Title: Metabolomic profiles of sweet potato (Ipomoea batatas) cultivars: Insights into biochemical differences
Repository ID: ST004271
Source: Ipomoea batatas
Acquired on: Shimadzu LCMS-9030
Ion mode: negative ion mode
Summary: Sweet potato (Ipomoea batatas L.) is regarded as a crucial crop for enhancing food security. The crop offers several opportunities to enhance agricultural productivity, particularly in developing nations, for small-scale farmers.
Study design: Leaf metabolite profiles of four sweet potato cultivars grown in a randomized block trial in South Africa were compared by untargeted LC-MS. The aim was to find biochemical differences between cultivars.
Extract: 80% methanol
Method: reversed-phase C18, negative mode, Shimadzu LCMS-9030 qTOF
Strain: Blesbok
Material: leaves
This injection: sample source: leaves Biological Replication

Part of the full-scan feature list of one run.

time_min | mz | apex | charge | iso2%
3.66 | 776.346 | 9.1e2 | - | -
3.66 | 593.154 | 8.6e2 | - | -
3.66 | 557.062 | 8.4e2 | - | -
3.66 | 699.159 | 8.4e2 | - | -
3.67 | 516.144 | 1.6e3 | - | -
3.67 | 873.207 | 1.2e3 | - | -
3.67 | 941.273 | 9.6e2 | - | -
3.67 | 643.045 | 1.6e3 | - | -
3.67 | 543.046 | 3.2e3 | 1 | -
3.67 | 597.129 | 1.7e3 | - | -
3.67 | 319.140 | 1.6e3 | - | -
3.67 | 387.270 | 1.3e3 | - | -
3.67 | 532.037 | 1.0e3 | - | -
3.68 | 554.101 | 1.9e3 | - | -
3.68 | 727.246 | 1.4e3 | - | -
3.68 | 943.262 | 1.0e3 | - | -
3.68 | 691.265 | 1.7e3 | 1 | -
3.68 | 691.144 | 1.4e3 | - | -
3.68 | 372.103 | 1.1e3 | - | -
3.68 | 755.278 | 1.0e3 | - | -
3.69 | 657.187 | 3.2e3 | - | -
3.69 | 629.089 | 1.7e3 | - | -
3.69 | 532.216 | 1.2e3 | - | -
3.69 | 874.227 | 8.9e2 | - | -
3.69 | 532.297 | 8.3e2 | - | -
3.69 | 371.078 | 3.2e3 | 1 | -
3.69 | 365.052 | 2.7e3 | - | -
3.69 | 900.230 | 1.7e3 | - | -
3.69 | 571.078 | 1.2e3 | - | -
3.69 | 503.145 | 1.0e3 | - | -
3.69 | 804.187 | 8.5e2 | - | -
3.69 | 307.079 | 3.1e3 | - | -
3.69 | 601.150 | 9.2e2 | - | -
3.70 | 532.262 | 1.7e3 | - | -
3.70 | 403.161 | 1.3e3 | - | -
3.70 | 658.190 | 1.2e3 | 1 | -
3.70 | 265.054 | 8.7e2 | - | -
3.70 | 899.227 | 2.8e3 | - | -
3.70 | 865.189 | 1.7e3 | 1 | -
3.70 | 206.082 | 1.6e3 | - | -
3.70 | 397.115 | 1.5e3 | - | -
3.70 | 993.253 | 1.4e3 | - | -
3.70 | 407.110 | 1.2e3 | - | -
3.70 | 531.341 | 9.4e2 | - | -
3.70 | 929.241 | 2.6e3 | 1 | 48
3.70 | 563.141 | 2.4e3 | - | -
3.70 | 523.118 | 1.9e3 | - | -
3.70 | 661.120 | 1.6e3 | 1 | 59
3.70 | 979.225 | 1.6e3 | - | -
3.70 | 421.166 | 1.4e3 | - | -
3.70 | 675.177 | 1.3e3 | - | -
3.70 | 823.199 | 1.3e3 | - | -
3.70 | 779.207 | 1.1e3 | - | -
3.70 | 701.138 | 8.6e2 | - | -
3.71 | 873.227 | 2.7e3 | - | -
3.71 | 676.148 | 1.8e3 | - | -
3.71 | 463.255 | 1.1e3 | - | -
3.71 | 247.082 | 1.0e3 | - | -
3.71 | 203.092 | 2.4e3 | - | -
3.71 | 409.591 | 1.9e3 | 2 | -
3.71 | 842.172 | 1.6e3 | 1 | -
3.71 | 532.234 | 1.4e3 | - | -
3.71 | 425.146 | 1.3e3 | - | -
3.71 | 857.204 | 1.1e3 | - | -
3.71 | 564.181 | 1.1e3 | - | -
3.71 | 429.177 | 1.0e3 | - | -
3.71 | 895.210 | 8.6e2 | - | -
3.71 | 421.137 | 2.9e3 | 1 | -
3.71 | 509.088 | 2.6e3 | 1 | -
3.71 | 294.098 | 1.8e3 | - | -
3.71 | 563.178 | 1.6e3 | - | -
3.71 | 439.083 | 1.3e3 | - | -
3.71 | 723.117 | 1.1e3 | - | -
3.71 | 497.222 | 1.1e3 | - | -
3.71 | 359.078 | 1.1e3 | - | -
3.71 | 531.225 | 1.0e3 | - | -
3.72 | 281.139 | 2.4e3 | - | -
3.72 | 432.196 | 1.9e3 | - | -
3.72 | 307.084 | 1.7e3 | - | -
3.72 | 427.125 | 1.5e3 | - | -
3.72 | 488.098 | 1.2e3 | 1 | -
3.72 | 532.271 | 1.0e3 | - | -
3.72 | 375.131 | 3.1e3 | 1 | -
3.72 | 977.203 | 2.9e3 | - | -
3.72 | 524.125 | 1.3e3 | - | -
3.72 | 492.125 | 1.1e3 | - | -
3.72 | 841.214 | 1.1e3 | - | -
3.72 | 261.135 | 1.1e3 | - | -
3.72 | 883.197 | 1.1e3 | - | -
3.72 | 564.144 | 1.0e3 | - | -
3.72 | 473.165 | 8.4e2 | - | -
3.73 | 529.103 | 1.7e3 | - | -
3.73 | 469.138 | 1.7e3 | - | -
3.73 | 391.071 | 1.3e3 | - | -
3.73 | 825.228 | 1.1e3 | - | -
3.73 | 791.164 | 8.5e2 | - | -
3.73 | 789.232 | 1.1e3 | - | -
3.73 | 479.250 | 1.1e3 | - | -
3.73 | 821.331 | 9.4e2 | - | -
3.73 | 277.155 | 8.4e2 | - | -
